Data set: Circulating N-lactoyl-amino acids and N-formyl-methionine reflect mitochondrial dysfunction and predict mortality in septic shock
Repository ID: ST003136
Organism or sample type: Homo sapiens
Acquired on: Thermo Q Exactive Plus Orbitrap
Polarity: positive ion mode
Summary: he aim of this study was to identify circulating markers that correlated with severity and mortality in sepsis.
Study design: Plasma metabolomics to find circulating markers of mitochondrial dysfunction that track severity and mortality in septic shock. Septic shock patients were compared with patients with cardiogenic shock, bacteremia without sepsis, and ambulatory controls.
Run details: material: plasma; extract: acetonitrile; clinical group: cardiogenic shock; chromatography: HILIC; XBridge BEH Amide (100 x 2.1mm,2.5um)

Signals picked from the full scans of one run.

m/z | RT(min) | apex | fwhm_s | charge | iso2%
743.976 | 5.87 | 1.7e6 | 14 | - | -
187.004 | 5.87 | 1.3e6 | 21 | - | -
251.137 | 5.87 | 1.1e6 | 7 | - | -
191.040 | 5.91 | 3.2e7 | 6 | 1 | -
169.058 | 5.91 | 1.9e7 | 6 | 1 | -
147.076 | 5.91 | 1.2e7 | 6 | 1 | -
130.050 | 5.91 | 1.0e7 | 5 | 1 | -
355.046 | 5.91 | 9.1e6 | 6 | 1 | -
273.043 | 5.91 | 8.9e6 | 6 | 1 | -
437.049 | 5.91 | 4.9e6 | 6 | 1 | -
519.052 | 5.91 | 4.5e6 | 6 | 1 | -
601.055 | 5.91 | 3.4e6 | 6 | 1 | -
295.025 | 5.91 | 2.9e6 | 6 | - | -
268.987 | 5.91 | 2.8e6 | 29 | - | -
683.058 | 5.91 | 1.9e6 | 6 | 1 | -
213.022 | 5.91 | 1.8e6 | 6 | - | -
84.044 | 5.91 | 1.6e6 | 8 | - | -
461.010 | 5.91 | 1.4e6 | 6 | - | -
543.013 | 5.91 | 1.4e6 | 6 | - | -
765.061 | 5.91 | 1.2e6 | 7 | - | -
207.014 | 5.91 | 1.2e6 | 7 | - | -
104.992 | 5.93 | 3.2e8 | 15 | 1 | -
186.995 | 5.93 | 2.0e8 | 30 | 1 | -
270.002 | 5.93 | 2.5e7 | 30 | - | -
146.019 | 5.93 | 1.2e7 | 30 | 1 | -
151.048 | 5.93 | 2.4e6 | 6 | - | -
379.007 | 5.93 | 1.9e6 | 6 | - | -
152.032 | 5.93 | 1.5e6 | 6 | - | -
625.016 | 5.93 | 1.3e6 | 6 | - | -
144.985 | 5.95 | 3.9e6 | 13 | - | -
200.040 | 5.95 | 3.2e6 | 9 | - | -
178.058 | 5.95 | 3.0e6 | 10 | 1 | -
156.077 | 5.95 | 2.9e6 | 10 | 1 | -
150.014 | 5.99 | 5.2e6 | 8 | - | -
153.024 | 5.99 | 4.7e6 | 8 | - | -
314.020 | 5.99 | 1.9e6 | 8 | - | -
317.030 | 5.99 | 1.5e6 | 8 | - | -
104.992 | 6.03 | 3.1e8 | 6 | - | -
146.117 | 6.03 | 9.0e6 | 6 | 1 | -
177.024 | 6.03 | 4.7e6 | 7 | 1 | -
168.099 | 6.03 | 2.9e6 | 6 | - | -
250.102 | 6.03 | 1.5e6 | 6 | - | -
104.107 | 6.03 | 1.4e6 | 6 | - | -
155.043 | 6.03 | 1.4e6 | 7 | - | -
133.061 | 6.03 | 1.3e6 | 7 | - | -
341.031 | 6.03 | 1.1e6 | 7 | - | -
144.985 | 6.04 | 4.2e6 | 9 | - | -
186.988 | 6.04 | 1.3e6 | 17 | - | -
198.085 | 6.10 | 2.2e6 | 6 | - | -
220.067 | 6.10 | 1.8e6 | 6 | - | -
160.133 | 6.14 | 6.1e6 | 6 | 1 | -
104.996 | 6.16 | 2.3e6 | 17 | - | -
468.946 | 6.18 | 1.7e6 | 14 | - | -
458.944 | 6.18 | 1.7e6 | 26 | - | -
226.988 | 6.20 | 5.1e7 | 30 | 1 | 1
761.016 | 6.20 | 7.3e6 | 7 | 1 | 7
843.019 | 6.20 | 4.2e6 | 7 | 1 | -
480.926 | 6.20 | 4.1e6 | 22 | 1 | -
608.991 | 6.20 | 2.8e6 | 7 | 1 | -
414.955 | 6.20 | 2.7e6 | 28 | 1 | -
808.938 | 6.20 | 2.5e6 | 28 | 1 | -
632.952 | 6.20 | 2.2e6 | 8 | 1 | -
649.992 | 6.20 | 2.1e6 | 7 | - | -
925.022 | 6.20 | 2.1e6 | 7 | 1 | -
673.953 | 6.20 | 2.0e6 | 10 | - | -
690.994 | 6.20 | 1.7e6 | 5 | - | -
186.987 | 6.20 | 1.7e6 | 29 | - | -
890.942 | 6.20 | 1.7e6 | 8 | 1 | -
472.997 | 6.20 | 1.6e6 | 30 | 1 | -
743.975 | 6.20 | 1.4e6 | 7 | 2 | -
540.947 | 6.20 | 1.4e6 | 23 | 1 | -
731.995 | 6.20 | 1.3e6 | 7 | - | -
622.950 | 6.20 | 1.3e6 | 29 | 1 | -
268.998 | 6.22 | 3.8e8 | 30 | - | -
104.992 | 6.22 | 3.0e8 | 8 | - | -
351.001 | 6.22 | 9.4e7 | 29 | 1 | 2
433.004 | 6.22 | 7.6e7 | 29 | 1 | -
292.959 | 6.22 | 5.4e7 | 30 | 1 | 2
515.007 | 6.22 | 4.6e7 | 8 | 1 | -
374.962 | 6.22 | 2.6e7 | 30 | 1 | 2
538.968 | 6.22 | 2.2e7 | 8 | 1 | 2
456.965 | 6.22 | 1.9e7 | 30 | 1 | 3
620.971 | 6.22 | 1.4e7 | 8 | 1 | 4
702.974 | 6.22 | 1.0e7 | 8 | 1 | 3
784.977 | 6.22 | 7.7e6 | 7 | 1 | -
332.952 | 6.22 | 5.9e6 | 24 | 1 | -
567.989 | 6.22 | 5.1e6 | 7 | - | -
144.985 | 6.22 | 4.9e6 | 8 | - | -
526.988 | 6.22 | 4.9e6 | 7 | 1 | -
271.002 | 6.22 | 4.7e6 | 30 | - | -
562.929 | 6.22 | 4.4e6 | 17 | 1 | -
579.970 | 6.22 | 4.2e6 | 7 | - | -
644.932 | 6.22 | 4.1e6 | 22 | 1 | 4
866.980 | 6.22 | 4.1e6 | 7 | 1 | -
497.967 | 6.22 | 4.1e6 | 8 | 1 | -
726.935 | 6.22 | 3.7e6 | 21 | 1 | -
496.958 | 6.22 | 3.2e6 | 23 | - | -
254.982 | 6.22 | 2.9e6 | 30 | - | -
550.949 | 6.22 | 2.9e6 | 17 | - | -
509.947 | 6.22 | 2.7e6 | 20 | - | -
591.950 | 6.22 | 2.3e6 | 17 | 1 | -
661.972 | 6.22 | 2.3e6 | 8 | 1 | -
516.986 | 6.22 | 2.2e6 | 12 | 1 | -
948.983 | 6.22 | 2.0e6 | 7 | 1 | -
714.955 | 6.22 | 1.9e6 | 7 | 1 | -
578.961 | 6.22 | 1.9e6 | 23 | - | -
390.993 | 6.22 | 1.7e6 | 30 | 1 | -
188.999 | 6.22 | 1.6e6 | 30 | - | -
755.956 | 6.22 | 1.6e6 | 8 | - | -
685.934 | 6.22 | 1.5e6 | 17 | - | -
603.931 | 6.22 | 1.4e6 | 16 | 1 | -
521.928 | 6.22 | 1.4e6 | 20 | - | -
568.491 | 6.22 | 1.3e6 | 7 | - | -
527.490 | 6.22 | 1.3e6 | 7 | - | -
832.899 | 6.22 | 1.1e6 | 18 | - | -
825.979 | 6.22 | 1.1e6 | 6 | - | -
796.958 | 6.22 | 1.1e6 | 8 | - | -
128.953 | 6.24 | 1.3e8 | 31 | 1 | 1
250.949 | 6.24 | 1.2e7 | 24 | - | -
398.923 | 6.24 | 3.6e6 | 23 | 1 | -
376.941 | 6.24 | 1.7e6 | 24 | 1 | -
187.005 | 6.24 | 1.2e6 | 10 | - | -
210.956 | 6.26 | 3.0e6 | 23 | - | -
234.918 | 6.27 | 4.8e6 | 6 | - | -
144.927 | 6.27 | 3.2e6 | 4 | - | -
168.946 | 6.27 | 3.0e6 | 5 | - | -
274.910 | 6.27 | 2.4e6 | 5 | - | -
178.059 | 6.29 | 4.3e6 | 5 | 1 | -
110.071 | 6.29 | 2.8e6 | 4 | - | -
162.112 | 6.29 | 1.7e6 | 7 | - | -
359.031 | 6.31 | 9.9e6 | 6 | 1 | 12
381.013 | 6.31 | 3.6e6 | 6 | 1 | 13
203.052 | 6.31 | 2.4e6 | 5 | 1 | -
169.058 | 6.31 | 2.1e6 | 8 | 1 | -
264.119 | 6.31 | 1.6e6 | 5 | - | -
365.105 | 6.31 | 1.2e6 | 7 | 1 | -
421.005 | 6.31 | 1.1e6 | 6 | 1 | 12
315.068 | 6.33 | 7.4e7 | 6 | 1 | 13
337.049 | 6.33 | 2.7e7 | 6 | 1 | 13
147.076 | 6.33 | 3.6e6 | 5 | - | -
629.126 | 6.33 | 1.8e6 | 5 | 1 | 32
651.108 | 6.33 | 1.4e6 | 5 | 1 | 40
315.079 | 6.35 | 1.6e7 | 5 | 1 | 2
293.098 | 6.35 | 2.8e6 | 7 | 1 | 1
377.145 | 6.37 | 3.4e6 | 8 | - | -
393.119 | 6.39 | 2.1e6 | 10 | - | -
156.077 | 6.41 | 1.7e7 | 15 | 1 | -
170.092 | 6.43 | 3.6e6 | 17 | - | -
110.071 | 6.43 | 2.9e6 | 12 | 1 | -
162.112 | 6.43 | 2.0e6 | 17 | 1 | -
118.086 | 6.43 | 1.7e6 | 21 | - | -
147.076 | 6.52 | 5.1e6 | 10 | 1 | -
130.050 | 6.52 | 3.9e6 | 10 | 1 | -
276.119 | 6.52 | 3.3e6 | 6 | 1 | 2
164.920 | 6.52 | 1.5e6 | 7 | - | -
235.092 | 6.54 | 2.3e7 | 20 | 1 | 1
249.108 | 6.54 | 3.2e6 | 7 | 1 | 1
142.939 | 6.54 | 2.9e6 | 7 | - | -
262.888 | 6.56 | 1.7e6 | 7 | - | -
229.118 | 6.60 | 3.6e6 | 8 | - | -
191.102 | 6.60 | 1.2e6 | 19 | 1 | -
189.087 | 6.64 | 1.9e7 | 6 | 1 | -
187.071 | 6.64 | 5.7e6 | 6 | 1 | -
131.081 | 6.64 | 3.4e6 | 5 | - | -
129.066 | 6.64 | 2.3e6 | 6 | - | -
159.076 | 6.64 | 1.3e6 | 6 | - | -
102.054 | 6.66 | 3.2e6 | 5 | - | -
351.150 | 6.68 | 1.2e6 | 10 | - | -
293.098 | 6.70 | 1.5e9 | 8 | 1 | 2
160.060 | 6.70 | 2.6e7 | 8 | 1 | 1
132.065 | 6.70 | 1.1e7 | 8 | 1 | -
247.092 | 6.70 | 4.2e6 | 10 | 1 | -
915.226 | 6.70 | 2.7e6 | 6 | 1 | 8
114.055 | 6.70 | 1.9e6 | 7 | - | -
86.060 | 6.70 | 1.1e6 | 5 | - | -
88.039 | 6.70 | 1.1e6 | 7 | - | -
331.044 | 6.71 | 1.1e8 | 6 | 1 | 2
623.135 | 6.71 | 2.3e7 | 7 | 1 | 6
372.071 | 6.71 | 7.4e6 | 7 | 1 | -
661.082 | 6.71 | 6.7e6 | 6 | 1 | 7
391.065 | 6.71 | 1.8e6 | 7 | - | -
953.172 | 6.71 | 1.2e6 | 6 | 1 | -
186.539 | 6.71 | 1.1e6 | 5 | 2 | -
335.038 | 6.73 | 2.6e6 | 7 | - | -
293.066 | 6.73 | 1.5e6 | 7 | - | -
496.063 | 6.73 | 1.2e6 | 6 | 2 | -
353.026 | 6.75 | 1.9e6 | 10 | 1 | -
346.009 | 6.75 | 1.7e6 | 27 | - | -
118.086 | 6.79 | 1.3e6 | 8 | 1 | -
315.080 | 6.81 | 1.9e8 | 19 | 1 | 2
331.053 | 6.83 | 1.6e7 | 13 | 1 | -
131.082 | 6.87 | 2.5e6 | 21 | 1 | -
282.058 | 6.89 | 1.2e6 | 10 | 1 | 8
337.171 | 6.93 | 2.9e6 | 6 | 1 | 2
343.192 | 6.93 | 2.1e6 | 6 | 1 | -
147.076 | 6.97 | 1.9e6 | 29 | 1 | -
170.092 | 6.97 | 1.7e6 | 43 | - | -
295.150 | 6.97 | 1.6e6 | 7 | 1 | 2
130.050 | 6.97 | 1.4e6 | 26 | - | -
301.170 | 6.97 | 1.2e6 | 7 | 1 | -
156.077 | 7.05 | 5.9e6 | 33 | 1 | -
309.166 | 7.05 | 1.7e6 | 6 | 1 | 2
315.185 | 7.05 | 1.4e6 | 6 | 1 | -
241.031 | 7.07 | 3.7e6 | 14 | 1 | 8
278.987 | 7.07 | 1.3e6 | 13 | 1 | 11
203.150 | 7.57 | 2.2e7 | 12 | 1 | -
128.954 | 7.64 | 1.6e6 | 59 | - | -
189.134 | 7.97 | 4.8e6 | 13 | 1 | -
197.101 | 8.07 | 1.6e6 | 12 | 1 | -
205.155 | 8.07 | 1.5e6 | 15 | 1 | -
175.119 | 8.12 | 1.2e8 | 17 | 1 | -
130.097 | 8.12 | 4.1e6 | 14 | 1 | -
127.098 | 8.12 | 2.1e6 | 12 | 1 | 23
176.116 | 8.12 | 1.8e6 | 17 | 1 | -
102.091 | 8.12 | 1.3e6 | 5 | - | -
161.128 | 8.18 | 3.1e7 | 10 | 1 | -
130.086 | 8.18 | 1.7e7 | 11 | 1 | 1
116.071 | 8.18 | 8.1e6 | 34 | 1 | -
133.097 | 8.18 | 7.6e6 | 33 | 1 | -
115.087 | 8.18 | 2.0e6 | 35 | - | -
191.076 | 8.18 | 1.9e6 | 17 | - | -
147.113 | 8.20 | 3.0e7 | 17 | 1 | -
84.081 | 8.20 | 5.4e6 | 15 | 1 | -
148.116 | 8.20 | 2.0e6 | 17 | 1 | -
102.091 | 8.20 | 1.8e6 | 14 | 1 | -
189.160 | 8.22 | 1.8e7 | 11 | 1 | -
169.095 | 8.22 | 1.7e6 | 16 | 1 | -
175.144 | 8.54 | 1.6e7 | 7 | 1 | -
156.077 | 8.71 | 1.1e6 | 108 | - | -
315.080 | 9.18 | 8.4e6 | 70 | 1 | 2
346.009 | 9.18 | 3.1e6 | 67 | - | -
175.119 | 9.27 | 2.8e6 | 17 | - | -
175.119 | 9.53 | 2.1e6 | 12 | - | -
175.119 | 9.75 | 1.7e6 | 20 | - | -
175.119 | 10.14 | 1.3e6 | 13 | - | -
175.119 | 10.30 | 1.1e6 | 7 | - | -
118.086 | 11.31 | 1.2e6 | 279 | - | -
122.081 | 14.30 | 1.2e6 | 72 | - | -
256.300 | 14.74 | 3.7e6 | 12 | 1 | 2
88.076 | 14.92 | 1.2e6 | 95 | - | -
88.076 | 15.00 | 1.2e6 | 7 | - | -
130.159 | 15.09 | 2.2e6 | 7 | 1 | -
99.055 | 15.46 | 7.4e6 | 4 | - | -
107.060 | 15.46 | 2.3e6 | 4 | - | -
